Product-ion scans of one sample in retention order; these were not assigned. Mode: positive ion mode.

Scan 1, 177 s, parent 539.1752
99.043|0.156;
156.074|0.130;
173.051|0.130;
181.049|1.000;
191.109|0.156;
197.084|0.209;
198.088|0.130;
199.061|0.135;
219.109|0.126;
233.080|0.139;
243.022|0.130;
249.107|0.130;
265.110|0.139;
267.156|0.326;
293.139|0.174;
299.126|0.239;
305.059|0.152;
306.072|0.183;
309.005|0.135;
315.091|0.126;
321.134|0.148;
335.143|0.130;
337.104|0.170;
343.086|0.143;
344.107|0.139;
372.085|0.135;
414.085|0.130;
474.175|0.152

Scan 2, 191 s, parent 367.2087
109.034|0.128;
113.074|0.132;
123.043|0.119;
126.108|0.174;
137.101|0.132;
138.113|0.128;
139.062|0.145;
152.082|0.157;
154.124|0.157;
160.118|0.115;
166.056|0.145;
197.108|0.128;
203.012|0.153;
207.139|0.115;
208.132|0.162;
221.107|0.136;
237.025|0.119;
247.135|0.115;
293.013|0.119;
308.194|0.123;
331.194|0.128;
332.197|0.132;
348.179|0.123;
350.165|0.119;
351.213|0.136;
365.144|0.221;
365.195|0.238;
367.208|1.000

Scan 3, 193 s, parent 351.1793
75.059|0.168;
125.092|0.187;
135.115|0.155;
168.108|0.200;
183.094|0.174;
188.003|0.194;
206.020|0.239;
233.117|0.206;
237.111|0.206;
249.124|0.181;
254.175|0.168;
258.092|0.206;
267.092|0.200;
289.069|0.168;
291.057|0.187;
292.077|0.219;
297.173|0.181;
302.235|0.161;
304.190|0.161;
307.160|0.213;
307.195|0.200;
315.152|0.181;
322.094|0.258;
333.172|0.323;
335.217|0.168;
349.181|0.361;
349.211|0.232;
351.182|1.000

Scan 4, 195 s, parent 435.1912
97.028|0.132;
105.075|0.166;
107.048|0.277;
121.041|0.145;
123.046|0.136;
133.064|0.119;
139.053|0.340;
165.095|0.149;
166.981|0.119;
167.065|0.119;
169.124|0.136;
173.130|0.123;
181.053|0.200;
191.095|0.145;
228.997|0.153;
233.120|0.145;
235.082|0.128;
242.151|0.136;
250.108|0.157;
253.144|0.157;
255.147|0.157;
257.085|0.123;
267.053|0.136;
302.158|0.132;
387.156|0.128;
391.190|0.128;
402.197|0.140;
435.192|1.000

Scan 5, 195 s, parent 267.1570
94.067|0.115;
97.065|0.124;
108.051|0.129;
111.044|0.144;
111.084|0.139;
127.112|0.129;
145.115|0.115;
159.104|0.187;
161.132|0.115;
175.109|0.139;
180.104|0.115;
189.133|0.153;
197.047|0.139;
205.154|0.153;
207.104|0.115;
207.145|0.153;
209.118|0.110;
215.151|0.100;
221.045|0.100;
233.117|0.105;
247.056|0.115;
248.150|0.115;
249.114|0.129;
249.146|0.287;
257.127|0.172;
258.084|0.120;
258.166|0.134;
267.155|1.000

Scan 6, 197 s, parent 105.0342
105.034|1.000;
105.073|0.248;
105.107|0.131

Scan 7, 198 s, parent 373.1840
85.027|0.016;
85.069|0.013;
109.063|0.013;
149.132|0.015;
153.125|0.014;
163.054|0.014;
163.077|0.014;
171.137|0.018;
171.160|0.015;
191.104|0.018;
195.135|0.016;
209.101|0.014;
213.146|0.014;
217.156|0.014;
219.124|0.014;
219.148|0.015;
220.057|0.015;
268.173|0.016;
277.064|0.016;
277.144|0.014;
288.187|0.015;
289.069|0.016;
297.164|0.033;
327.200|0.016;
337.179|0.014;
355.176|0.017;
357.181|0.022;
373.184|1.000

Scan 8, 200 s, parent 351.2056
82.062|0.975;
97.065|0.750;
101.059|0.675;
134.045|0.775;
143.107|0.925;
166.837|0.700;
167.112|0.675;
177.115|0.675;
182.052|0.800;
182.125|0.875;
183.101|0.700;
184.124|0.725;
188.077|0.800;
201.149|0.675;
209.086|0.850;
223.170|0.700;
238.142|0.775;
248.188|0.750;
258.082|0.925;
266.113|0.875;
271.169|0.950;
274.148|0.800;
294.150|0.675;
314.148|0.950;
322.226|0.750;
333.210|1.000;
333.356|0.700;
336.246|0.900

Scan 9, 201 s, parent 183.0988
88.932|0.175;
97.061|0.188;
111.077|0.195;
113.965|0.136;
127.071|0.123;
137.096|0.104;
137.114|0.182;
137.130|0.130;
141.091|0.136;
143.052|0.247;
155.094|0.247;
155.137|0.240;
156.133|0.214;
159.973|0.214;
161.099|0.078;
165.076|0.110;
165.086|0.078;
165.091|0.162;
165.113|0.123;
177.980|0.175;
179.108|0.286;
183.100|1.000

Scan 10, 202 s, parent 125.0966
97.101|0.261;
98.110|0.243;
107.090|0.099;
107.976|0.297;
125.094|1.000

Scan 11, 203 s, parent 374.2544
85.014|0.149;
98.025|0.144;
114.090|0.165;
135.118|0.192;
149.134|0.170;
153.130|0.218;
159.114|0.144;
160.085|0.160;
171.135|0.154;
178.097|0.154;
183.099|0.176;
204.097|0.197;
205.108|0.154;
206.079|0.154;
223.167|0.149;
235.097|0.176;
236.142|0.154;
239.059|0.149;
251.202|0.160;
255.125|0.165;
271.067|0.154;
297.163|0.154;
309.173|0.186;
326.105|0.154;
355.146|0.176;
357.251|0.165;
359.120|0.176;
374.254|1.000

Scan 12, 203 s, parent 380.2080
97.065|1.000;
99.043|0.605;
124.045|0.861;
130.052|0.721;
144.075|0.628;
155.070|0.651;
183.101|0.814;
193.083|0.721;
193.122|0.628;
215.046|0.605;
229.099|0.767;
236.188|0.884;
237.112|0.791;
273.170|0.977;
281.136|0.628;
281.203|0.605;
285.191|0.675;
313.118|0.628;
320.003|0.791;
321.165|0.744;
326.228|0.698;
331.109|0.930;
331.167|0.721;
345.178|0.675;
347.214|0.628;
349.204|0.721;
364.207|0.675;
364.290|0.721

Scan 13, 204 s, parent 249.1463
97.063|0.074;
97.118|0.071;
110.105|0.064;
117.075|0.067;
163.125|0.060;
191.068|0.064;
191.101|0.064;
201.027|0.069;
204.142|0.074;
205.054|0.041;
205.082|0.039;
215.150|0.080;
228.078|0.057;
228.099|0.083;
231.053|0.037;
231.104|0.046;
237.030|0.034;
239.098|0.092;
241.098|0.090;
249.145|1.000

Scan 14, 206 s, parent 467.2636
113.053|0.209;
125.059|0.203;
136.060|0.209;
153.094|0.196;
159.118|0.227;
181.029|0.196;
181.056|0.172;
181.083|0.203;
197.115|0.172;
201.078|0.184;
217.987|0.172;
221.086|0.172;
225.149|0.233;
229.117|0.203;
239.123|0.190;
239.163|0.203;
243.093|0.172;
252.124|0.196;
265.118|0.221;
280.746|0.184;
296.061|0.178;
309.166|0.190;
352.153|0.184;
435.226|0.196;
449.257|0.264;
450.249|0.184;
465.246|0.221;
467.259|1.000

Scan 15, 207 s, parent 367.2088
99.043|0.406;
109.072|0.230;
130.052|0.209;
145.100|0.250;
153.112|0.182;
159.074|0.182;
161.064|0.196;
168.100|0.209;
173.078|0.250;
177.062|0.297;
203.128|0.216;
223.098|0.209;
232.148|0.196;
234.155|0.182;
247.050|0.189;
251.124|0.189;
251.158|0.196;
261.214|0.196;
265.049|0.284;
289.211|0.209;
315.053|0.189;
315.155|0.196;
347.134|0.216;
348.118|0.230;
349.189|0.223;
365.154|0.284;
365.193|0.521;
367.209|1.000

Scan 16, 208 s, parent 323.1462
113.068|0.068;
123.122|0.120;
131.044|0.084;
131.089|0.074;
133.065|0.068;
133.101|0.123;
157.106|0.136;
177.102|0.107;
181.049|0.071;
185.128|0.071;
209.115|0.084;
217.101|0.107;
233.165|0.123;
242.139|0.087;
259.191|0.074;
261.160|0.068;
263.123|0.068;
264.165|0.081;
287.169|0.100;
293.181|0.087;
301.114|0.074;
304.187|0.074;
305.087|0.136;
307.150|0.074;
307.195|0.172;
321.171|0.149;
321.209|0.175;
323.147|1.000

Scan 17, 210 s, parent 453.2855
116.116|0.224;
133.057|0.179;
163.064|0.168;
173.094|0.201;
181.016|0.179;
194.097|0.162;
197.114|0.156;
231.122|0.173;
234.127|0.156;
237.111|0.564;
238.112|0.168;
251.073|0.168;
253.142|0.274;
271.064|0.179;
293.163|0.212;
311.095|0.179;
324.195|0.184;
326.678|0.184;
336.096|0.257;
361.188|0.162;
403.252|0.162;
406.204|0.184;
433.259|0.173;
435.274|0.229;
451.223|0.592;
451.265|0.888;
451.318|0.184;
453.282|1.000

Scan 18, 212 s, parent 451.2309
111.084|0.307;
137.057|0.466;
175.048|0.307;
209.147|0.352;
212.063|0.329;
221.074|0.318;
222.073|0.329;
235.106|0.307;
237.115|0.613;
239.086|0.329;
249.143|0.386;
259.153|0.307;
266.146|0.307;
285.155|0.352;
299.026|0.375;
325.168|0.307;
351.120|0.307;
351.146|0.352;
387.173|0.420;
391.230|0.307;
392.168|0.364;
420.137|0.341;
433.221|0.386;
434.143|0.352;
434.288|0.307;
435.268|0.432;
449.252|0.568;
451.228|1.000

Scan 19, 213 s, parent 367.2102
99.077|0.315;
105.068|0.315;
106.048|0.296;
139.020|0.250;
141.087|0.231;
163.072|0.259;
166.991|0.324;
170.081|0.278;
171.067|0.380;
174.086|0.241;
182.044|0.250;
183.109|0.315;
184.073|0.389;
185.125|0.343;
197.103|0.278;
201.084|0.259;
224.135|0.259;
252.172|0.250;
262.136|0.259;
283.144|0.296;
293.129|0.278;
303.173|0.296;
331.236|0.250;
336.202|0.241;
348.204|0.269;
350.197|0.241;
365.199|0.694;
367.212|1.000

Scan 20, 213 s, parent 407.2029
105.068|0.197;
111.052|0.132;
121.104|0.132;
135.091|0.171;
137.097|0.136;
162.025|0.167;
165.092|0.140;
189.109|0.145;
193.123|0.140;
203.072|0.140;
215.177|0.145;
233.086|0.145;
237.083|0.140;
237.154|0.136;
248.147|0.149;
249.153|0.303;
260.128|0.162;
265.094|0.140;
271.153|0.149;
295.150|0.154;
300.102|0.149;
305.100|0.140;
311.113|0.158;
327.092|0.140;
372.159|0.136;
375.182|0.149;
389.188|0.162;
407.206|1.000

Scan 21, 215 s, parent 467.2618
86.115|0.241;
101.069|0.217;
124.072|0.217;
125.054|0.193;
139.088|0.193;
165.098|0.235;
181.083|0.193;
191.220|0.193;
211.078|0.181;
241.148|0.205;
249.146|0.205;
254.080|0.193;
267.155|0.223;
304.170|0.187;
305.151|0.211;
309.163|0.253;
331.146|0.187;
359.132|0.193;
369.188|0.181;
383.201|0.181;
409.257|0.193;
419.134|0.247;
445.655|0.187;
448.234|0.193;
458.194|0.193;
465.237|0.337;
465.243|0.482;
467.261|1.000

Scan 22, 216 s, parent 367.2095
94.071|0.260;
95.051|0.281;
99.046|0.192;
109.084|0.233;
123.085|0.247;
123.113|0.226;
127.109|0.294;
141.094|0.219;
143.123|0.247;
145.103|0.205;
149.137|0.233;
157.096|0.205;
165.090|0.205;
168.133|0.199;
169.100|0.185;
195.084|0.199;
196.103|0.288;
212.130|0.219;
214.075|0.247;
216.160|0.185;
255.178|0.185;
265.143|0.212;
281.167|0.274;
285.097|0.185;
287.169|0.192;
349.196|0.404;
365.196|0.678;
367.214|1.000

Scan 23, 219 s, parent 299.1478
91.052|0.267;
99.046|0.233;
107.048|0.259;
121.065|0.310;
124.065|0.267;
127.067|0.336;
129.068|0.233;
134.052|0.241;
139.071|0.310;
152.121|0.284;
155.102|0.302;
181.048|0.224;
181.067|0.233;
183.101|0.250;
197.058|0.388;
198.155|0.233;
199.143|0.250;
200.060|0.276;
211.073|1.000;
221.104|0.250;
225.090|0.241;
234.100|0.250;
263.155|0.267;
269.074|0.233;
279.197|0.233;
281.130|0.241;
283.298|0.250;
299.146|0.905

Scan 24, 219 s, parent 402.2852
85.027|0.040;
93.069|0.051;
101.061|0.034;
103.040|0.034;
121.100|0.043;
139.073|0.036;
160.122|0.051;
163.144|0.063;
164.146|0.045;
167.047|0.035;
167.077|0.040;
181.160|0.035;
189.110|0.035;
232.044|0.038;
277.091|0.035;
285.167|0.045;
291.103|0.075;
329.091|0.036;
330.108|0.039;
349.200|0.038;
350.181|0.035;
351.126|0.049;
367.211|0.105;
383.150|0.146;
384.156|0.035;
385.249|0.064;
400.269|0.075;
402.284|1.000

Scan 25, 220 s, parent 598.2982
140.052|0.070;
181.091|0.062;
184.073|1.000;
185.066|0.124;
205.119|0.064;
211.095|0.070;
231.117|0.062;
235.094|0.075;
236.096|0.062;
240.134|0.070;
268.186|0.066;
304.158|0.062;
315.158|0.064;
327.124|0.062;
333.668|0.072;
363.025|0.062;
371.181|0.064;
419.116|0.068;
439.678|0.072;
449.246|0.068;
464.219|0.070;
540.286|0.064;
543.327|0.064;
547.643|0.075;
595.345|0.070;
596.292|0.093;
596.377|0.075;
598.293|0.551

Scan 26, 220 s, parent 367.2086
110.066|0.220;
119.087|0.220;
123.079|0.199;
127.066|0.248;
133.105|0.227;
137.101|0.206;
144.102|0.199;
165.090|0.227;
167.107|0.234;
175.093|0.227;
179.076|0.234;
180.101|0.277;
183.102|0.447;
193.127|0.192;
207.098|0.199;
209.040|0.213;
219.059|0.192;
256.064|0.277;
269.133|0.227;
275.145|0.213;
293.207|0.206;
308.197|0.270;
323.854|0.227;
327.134|0.220;
349.200|0.213;
349.263|0.241;
365.195|0.589;
367.206|1.000

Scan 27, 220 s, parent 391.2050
99.041|0.305;
167.069|0.214;
189.112|0.208;
195.161|0.247;
199.092|0.221;
203.091|0.240;
207.109|0.182;
219.139|0.240;
227.129|0.468;
235.094|0.247;
241.089|0.195;
248.159|0.195;
252.102|0.234;
276.123|0.377;
300.098|0.247;
332.167|0.188;
334.108|0.253;
344.382|0.221;
353.129|0.195;
355.168|0.195;
355.281|0.214;
372.070|0.208;
372.696|0.286;
377.223|0.305;
389.165|0.188;
389.201|0.234;
389.250|0.520;
391.208|1.000

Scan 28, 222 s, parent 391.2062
91.050|0.326;
97.100|0.360;
99.045|0.395;
109.067|0.326;
133.052|0.349;
144.099|0.349;
155.082|0.372;
163.074|0.442;
163.110|0.372;
175.085|0.349;
183.131|0.360;
208.154|0.442;
227.129|0.826;
228.126|0.616;
245.142|0.488;
247.096|0.360;
249.094|0.349;
283.093|0.419;
291.056|0.349;
300.146|0.419;
345.173|0.337;
347.022|0.349;
358.188|0.395;
359.152|0.360;
373.187|0.488;
375.261|0.558;
389.250|0.535;
391.208|1.000

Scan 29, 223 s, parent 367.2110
99.045|0.362;
109.064|0.269;
113.095|0.215;
123.082|0.215;
123.116|0.223;
127.114|0.308;
155.140|0.246;
160.991|0.238;
175.109|0.261;
181.083|0.215;
186.129|0.231;
190.057|0.246;
213.114|0.215;
222.115|0.215;
226.113|0.231;
229.051|0.300;
231.141|0.215;
233.184|0.231;
257.152|0.223;
284.127|0.331;
289.171|0.238;
321.176|0.223;
348.092|0.223;
348.252|0.254;
352.229|0.285;
357.105|0.246;
365.196|0.223;
367.210|1.000

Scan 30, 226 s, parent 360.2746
79.057|0.062;
95.049|0.054;
95.088|0.062;
100.082|0.060;
101.061|0.068;
107.090|0.064;
147.105|0.068;
149.102|0.052;
162.023|0.056;
163.076|0.072;
181.048|0.072;
181.159|0.072;
195.024|0.068;
199.102|0.056;
201.112|0.054;
207.063|0.062;
257.132|0.060;
263.035|0.056;
267.058|0.056;
277.209|0.076;
283.193|0.085;
284.189|0.060;
299.073|0.078;
302.181|0.054;
327.134|0.054;
327.206|0.107;
331.119|0.058;
360.274|1.000

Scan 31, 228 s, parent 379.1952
85.028|0.252;
93.067|0.260;
95.089|0.366;
117.071|0.221;
124.085|0.244;
149.010|0.305;
157.053|0.244;
157.102|0.344;
163.150|0.267;
173.125|0.244;
175.159|0.267;
177.115|0.267;
202.164|0.229;
212.936|0.282;
215.031|0.252;
224.092|0.252;
230.061|0.298;
233.146|0.252;
277.107|0.244;
278.139|0.244;
281.226|0.511;
292.151|0.298;
343.168|0.221;
349.237|0.260;
362.229|0.221;
371.216|0.244;
377.201|0.252;
379.198|1.000

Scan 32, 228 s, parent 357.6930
85.028|0.148;
95.085|0.316;
98.068|0.163;
99.077|0.173;
107.092|0.138;
109.102|0.148;
110.093|0.138;
111.087|0.138;
119.087|0.158;
138.100|0.194;
151.145|0.230;
161.131|0.383;
162.021|0.291;
169.136|0.281;
178.095|0.143;
179.052|0.163;
179.103|0.224;
179.223|0.143;
184.075|1.000;
200.136|0.148;
201.177|0.189;
202.073|0.148;
233.086|0.163;
288.148|0.143;
297.126|0.158;
311.661|0.153;
317.176|0.143;
356.138|0.184

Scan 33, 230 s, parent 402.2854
99.043|0.276;
99.079|0.228;
111.084|0.220;
125.061|0.260;
149.098|0.260;
151.114|0.244;
157.079|0.268;
167.045|0.220;
171.105|0.228;
176.075|0.252;
191.066|0.236;
203.069|0.268;
208.065|0.220;
217.111|0.331;
231.122|0.331;
234.103|0.260;
237.110|0.220;
239.093|0.220;
245.142|0.315;
263.083|0.299;
278.129|0.346;
279.177|0.315;
289.140|0.307;
317.085|0.228;
336.176|0.228;
381.109|0.291;
387.203|0.590;
402.287|1.000

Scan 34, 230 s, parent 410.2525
101.061|0.262;
121.067|0.270;
183.123|0.230;
185.125|0.302;
189.108|0.262;
205.123|0.254;
211.139|0.294;
239.152|0.349;
249.111|0.262;
253.147|0.230;
256.153|0.286;
267.118|0.238;
275.208|0.270;
293.201|0.262;
298.176|0.349;
319.091|0.230;
347.225|0.246;
360.760|0.286;
365.104|0.238;
375.223|0.286;
377.208|0.270;
388.120|0.278;
393.221|0.262;
394.213|0.230;
395.218|0.262;
408.200|0.325;
408.235|0.421;
410.252|1.000

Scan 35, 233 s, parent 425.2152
97.040|0.141;
99.026|0.137;
131.085|0.137;
143.105|0.161;
173.131|0.151;
184.070|0.141;
195.103|0.268;
203.129|0.181;
208.040|0.146;
209.079|0.146;
212.089|0.156;
217.143|0.146;
223.042|0.171;
223.098|0.234;
225.107|0.181;
226.113|0.137;
228.127|0.156;
231.133|0.156;
251.155|0.166;
258.128|0.161;
259.165|0.156;
265.106|0.278;
300.054|0.146;
309.214|0.151;
396.697|0.156;
411.206|0.171;
423.229|0.181;
425.214|1.000

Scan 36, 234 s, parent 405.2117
93.070|0.312;
95.084|0.320;
99.079|0.254;
101.059|0.271;
111.044|0.262;
115.076|0.254;
162.069|0.262;
171.097|0.492;
183.104|0.287;
187.092|0.254;
187.143|0.303;
189.111|0.254;
199.098|0.369;
203.072|0.254;
217.140|0.254;
227.131|0.820;
233.084|0.262;
236.167|0.295;
243.122|0.377;
249.147|0.287;
258.137|0.336;
304.135|0.385;
307.132|0.336;
309.118|0.353;
386.230|0.328;
387.199|1.000;
394.688|0.271;
403.213|0.394

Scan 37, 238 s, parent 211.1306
85.058|0.105;
93.070|0.092;
99.047|0.134;
100.049|0.139;
105.032|0.223;
105.070|0.084;
113.059|0.130;
113.095|0.126;
133.101|0.122;
135.119|0.168;
147.113|0.080;
149.057|0.210;
151.062|0.113;
175.147|0.101;
183.144|0.097;
193.091|0.101;
211.130|1.000

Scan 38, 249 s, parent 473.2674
102.091|0.413;
105.072|0.137;
123.115|0.146;
139.073|0.142;
161.133|0.242;
163.112|0.133;
169.123|0.133;
189.110|0.137;
207.135|0.137;
210.069|0.137;
213.113|0.183;
227.118|0.154;
249.142|0.162;
259.205|0.146;
269.140|0.167;
271.139|0.142;
275.217|0.162;
277.213|0.283;
295.229|0.288;
305.061|0.150;
321.179|0.133;
385.131|0.146;
393.192|0.150;
456.240|0.383;
457.247|0.196;
471.248|0.192;
471.299|0.421;
473.271|1.000

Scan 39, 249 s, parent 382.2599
99.080|0.100;
105.070|0.100;
111.081|0.103;
127.111|0.093;
135.119|0.145;
144.091|0.106;
144.109|0.100;
147.120|0.090;
149.100|0.093;
153.092|0.093;
163.149|0.090;
176.146|0.093;
181.085|0.096;
184.075|0.087;
184.140|0.100;
203.057|0.090;
205.171|0.122;
210.115|0.090;
221.112|0.087;
223.166|0.141;
225.128|0.113;
249.157|0.093;
263.016|0.090;
289.214|0.087;
323.077|0.096;
323.184|0.090;
367.172|0.096;
382.260|1.000

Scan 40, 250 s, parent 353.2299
109.073|0.116;
109.105|0.069;
127.017|0.101;
129.122|0.112;
153.092|0.091;
167.109|0.101;
172.120|0.101;
175.108|0.094;
193.127|0.116;
195.113|0.112;
203.119|0.116;
205.042|0.083;
229.104|0.087;
231.095|0.087;
240.165|0.112;
251.164|0.098;
255.213|0.069;
266.090|0.127;
271.165|0.083;
275.154|0.072;
293.179|0.072;
317.190|0.080;
319.172|0.091;
335.092|0.080;
351.185|0.087;
351.210|0.301;
351.257|0.091;
353.228|1.000

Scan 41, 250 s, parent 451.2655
106.074|0.168;
117.096|0.204;
121.099|0.216;
123.075|0.216;
125.025|0.162;
141.072|0.162;
141.088|0.180;
168.112|0.192;
184.073|0.162;
208.108|0.222;
223.077|0.168;
223.121|0.180;
225.110|0.180;
227.122|0.192;
251.119|0.270;
259.093|0.180;
272.087|0.186;
279.129|0.162;
301.061|0.192;
309.168|0.228;
335.178|0.317;
353.174|0.186;
371.190|0.168;
393.220|0.186;
405.200|0.234;
433.261|0.323;
449.248|0.515;
451.267|1.000

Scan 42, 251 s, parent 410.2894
81.070|0.072;
93.058|0.063;
93.073|0.074;
96.092|0.061;
97.102|0.059;
107.083|0.070;
109.098|0.109;
110.105|0.074;
117.062|0.063;
119.084|0.069;
139.050|0.061;
139.099|0.061;
143.114|0.078;
159.066|0.061;
189.110|0.061;
189.162|0.126;
192.044|0.097;
208.137|0.065;
224.131|0.065;
225.107|0.093;
235.176|0.072;
236.056|0.063;
239.104|0.061;
289.095|0.061;
339.169|0.070;
339.217|0.088;
358.724|0.074;
410.292|1.000

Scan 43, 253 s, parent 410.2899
85.032|0.162;
94.983|0.162;
95.111|0.168;
145.100|0.179;
157.125|0.162;
162.132|0.162;
176.106|0.162;
181.088|0.162;
181.121|0.283;
189.143|0.162;
195.069|0.197;
199.067|0.173;
199.145|0.324;
209.161|0.191;
231.165|0.162;
237.126|0.162;
255.210|0.295;
257.053|0.168;
276.196|0.197;
291.192|0.191;
335.216|0.266;
353.178|0.324;
363.185|0.173;
363.227|0.173;
371.199|0.260;
372.108|0.179;
374.218|0.162;
410.294|1.000

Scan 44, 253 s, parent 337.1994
97.089|0.133;
101.067|0.098;
123.047|0.169;
123.118|0.102;
125.117|0.129;
132.110|0.129;
153.024|0.120;
163.044|0.151;
165.084|0.129;
177.017|0.102;
178.057|0.093;
185.106|0.093;
207.138|0.129;
247.069|0.107;
249.170|0.133;
255.125|0.102;
259.120|0.133;
263.078|0.111;
263.165|0.111;
281.133|0.111;
295.158|0.111;
318.139|0.147;
319.166|0.124;
321.226|0.102;
335.187|0.102;
335.222|0.164;
335.683|0.098;
337.198|1.000

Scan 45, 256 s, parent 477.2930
99.054|0.119;
115.082|0.138;
121.101|0.150;
162.125|0.123;
165.126|0.154;
181.120|0.134;
181.145|0.142;
183.096|0.138;
187.082|0.154;
191.140|0.130;
227.105|0.123;
244.235|0.123;
245.143|0.130;
261.110|0.154;
262.146|0.146;
263.138|0.150;
269.140|0.158;
279.233|0.237;
280.238|0.142;
297.244|0.443;
298.241|0.170;
299.134|0.178;
369.195|0.134;
388.238|0.130;
434.492|0.186;
439.271|0.174;
458.269|0.170;
475.282|1.000

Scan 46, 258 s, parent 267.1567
95.059|0.254;
105.080|0.195;
121.104|0.169;
151.135|0.093;
168.097|0.102;
168.115|0.169;
185.117|0.195;
191.107|0.271;
193.122|0.195;
203.066|0.127;
205.169|0.263;
219.139|0.161;
220.131|0.271;
228.057|0.153;
232.145|0.186;
248.131|0.161;
249.061|0.169;
249.152|0.195;
249.190|0.246;
250.148|0.229;
251.130|0.280;
251.976|0.195;
252.125|0.212;
252.210|0.220;
257.104|0.297;
267.154|1.000

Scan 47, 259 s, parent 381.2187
107.074|0.584;
109.024|0.477;
109.072|0.431;
113.059|0.923;
113.097|0.415;
117.069|0.569;
133.108|0.539;
137.099|0.446;
144.099|0.461;
149.086|0.492;
159.116|0.692;
169.124|0.461;
175.151|0.446;
177.163|0.400;
187.117|0.400;
197.041|0.461;
210.110|0.415;
224.797|0.523;
242.120|0.446;
246.134|0.461;
255.195|0.415;
266.149|0.539;
277.091|0.446;
283.130|0.492;
337.169|0.415;
379.210|0.415;
379.247|0.461;
381.219|1.000

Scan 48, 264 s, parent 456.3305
99.081|0.200;
107.086|0.200;
112.072|0.271;
119.083|0.279;
123.115|0.214;
125.096|0.229;
184.078|0.336;
191.156|0.271;
215.086|0.214;
215.174|0.250;
231.120|0.250;
233.071|0.221;
239.113|0.264;
275.112|0.200;
283.090|0.214;
291.141|0.243;
295.187|0.207;
299.195|0.207;
307.138|0.214;
326.670|0.214;
362.149|0.207;
384.194|0.279;
399.147|0.300;
403.223|0.279;
409.224|0.221;
421.248|0.229;
454.324|0.379;
456.336|1.000

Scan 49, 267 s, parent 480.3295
99.043|0.151;
105.068|0.151;
131.080|0.173;
145.047|0.201;
159.111|0.162;
181.126|0.190;
187.024|0.162;
203.094|0.156;
263.126|0.173;
273.136|0.196;
275.181|0.246;
277.176|0.173;
293.077|0.196;
294.217|0.168;
300.149|0.173;
305.135|0.313;
347.193|0.151;
359.184|0.173;
361.186|0.218;
363.112|0.190;
365.180|0.179;
383.246|0.212;
403.255|0.201;
405.285|0.184;
425.299|0.201;
443.268|0.262;
478.782|0.156;
480.332|1.000

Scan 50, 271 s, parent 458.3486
97.061|0.094;
97.099|0.103;
99.031|0.091;
108.090|0.103;
113.059|0.079;
135.122|0.114;
209.114|0.085;
213.110|0.091;
217.144|0.135;
231.118|0.155;
243.047|0.109;
249.124|0.088;
249.154|0.079;
260.130|0.079;
283.153|0.117;
284.146|0.094;
286.032|0.085;
321.047|0.085;
328.190|0.097;
329.194|0.120;
356.321|0.097;
382.174|0.082;
405.245|0.088;
423.261|0.082;
440.245|0.085;
442.279|0.088;
443.251|0.085;
458.348|1.000

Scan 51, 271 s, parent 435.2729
94.063|0.069;
141.053|0.074;
143.087|0.074;
155.107|0.072;
161.124|0.077;
167.078|0.119;
169.121|0.082;
175.145|0.087;
187.100|0.082;
193.119|0.077;
197.011|0.069;
205.122|0.099;
220.118|0.072;
232.159|0.087;
293.132|0.097;
347.085|0.094;
363.131|0.089;
374.127|0.077;
379.404|0.079;
388.252|0.107;
389.280|0.094;
415.179|0.104;
418.305|0.089;
419.242|0.082;
419.671|0.072;
433.223|0.203;
433.255|0.290;
435.271|1.000

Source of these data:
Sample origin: Homo sapiens
MS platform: maXis
Preparation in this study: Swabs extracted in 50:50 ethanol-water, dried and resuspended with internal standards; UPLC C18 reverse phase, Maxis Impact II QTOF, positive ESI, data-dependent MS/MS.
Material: skin swab, armpit
Clinical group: healthy
Method: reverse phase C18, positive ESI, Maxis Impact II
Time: Week 8
Project: Lululemon clothes study
Repository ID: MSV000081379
